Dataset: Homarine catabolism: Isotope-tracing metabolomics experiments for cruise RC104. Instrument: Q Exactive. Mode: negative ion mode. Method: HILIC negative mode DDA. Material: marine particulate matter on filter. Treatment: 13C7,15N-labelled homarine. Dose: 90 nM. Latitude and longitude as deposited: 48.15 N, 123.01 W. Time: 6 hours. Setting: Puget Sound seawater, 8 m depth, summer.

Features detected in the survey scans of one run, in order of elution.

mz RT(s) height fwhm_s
61.987 1183 8.5e5 14
61.987 1193 8.7e5 5
131.035 1194 1.3e5 37
145.051 1196 2.1e5 34
122.035 1196 1.8e5 19
61.987 1197 8.4e5 8
214.081 1202 1.3e5 8
61.987 1212 7.7e5 5
61.001 1212 1.3e5 10
214.081 1216 1.2e5 13
214.081 1221 1.3e5 14
61.987 1223 8.3e5 30
61.000 1230 1.3e5 28
214.081 1236 1.3e5 20
131.035 1241 1.6e5 26
145.051 1245 3.0e5 42
61.987 1252 8.0e5 20
61.001 1252 1.5e5 22
214.081 1268 1.4e5 18
214.081 1275 1.5e5 9
214.081 1283 1.4e5 18
61.001 1298 1.2e5 13
214.080 1298 1.2e5 11
61.987 1305 8.0e5 18
61.000 1305 1.3e5 6
214.081 1318 1.2e5 9
61.987 1332 7.7e5 9
61.001 1333 1.4e5 14
214.081 1339 1.2e5 16
61.987 1340 6.9e5 10
61.001 1340 1.2e5 13
61.987 1354 7.2e5 11
214.081 1362 1.2e5 15
94.979 1365 7.4e5 9
94.979 1370 6.9e5 17
61.987 1370 6.6e5 11
206.952 1386 1.2e5 454
148.961 1389 3.3e5 468
131.035 1390 2.3e5 48
75.993 1391 2.1e5 201
214.081 1391 1.5e5 30
61.115 1391 1.3e5 9
134.981 1392 1.2e5 465
132.983 1394 4.7e5 468
76.990 1394 2.7e5 291
96.968 1394 2.3e5 54
61.000 1394 1.9e5 11
61.987 1397 8.1e5 15
94.979 1397 6.8e5 17
90.970 1398 2.2e6 523
61.115 1398 1.2e5 7
74.992 1400 1.8e6 242
81.044 1405 4.5e5 57
107.024 1407 8.2e5 16
61.000 1410 2.1e5 9
131.035 1411 3.0e5 22
61.115 1411 1.2e5 6
94.992 1415 1.0e6 253
100.003 1416 1.9e5 18
120.971 1417 1.2e5 156
94.992 1419 8.6e5 23
176.046 1421 1.5e5 25
171.067 1421 1.5e5 62
108.019 1426 9.5e5 25
140.964 1426 6.2e5 28
131.035 1426 3.5e5 10
162.030 1426 1.3e5 21
156.942 1427 4.9e5 31
222.914 1430 3.4e5 37
61.017 1430 1.2e5 5
162.030 1432 1.5e5 7
123.019 1433 6.0e5 24
131.035 1433 4.1e5 20
176.046 1433 2.0e5 11
61.001 1435 4.1e5 12
176.045 1436 2.4e5 4
180.957 1437 8.2e5 37
61.115 1438 3.8e5 11
61.016 1438 1.9e5 4
201.077 1439 1.3e5 44
135.038 1439 1.2e5 35
246.929 1441 6.7e5 39
61.000 1442 4.7e5 15
123.019 1443 6.4e5 14
176.046 1443 2.9e5 11
61.017 1443 1.6e5 7
217.072 1443 1.2e5 30
135.066 1443 1.2e5 14
221.067 1444 1.4e5 11
196.072 1445 1.3e5 28
176.057 1445 1.2e5 33
167.960 1448 2.7e5 17
394.851 1449 1.6e5 39
214.081 1449 1.4e5 82
286.922 1450 2.6e5 39
80.024 1450 1.3e5 42
150.030 1451 5.8e5 36
389.870 1451 3.1e5 36
207.052 1451 1.2e5 16
826.729 1451 1.2e5 10
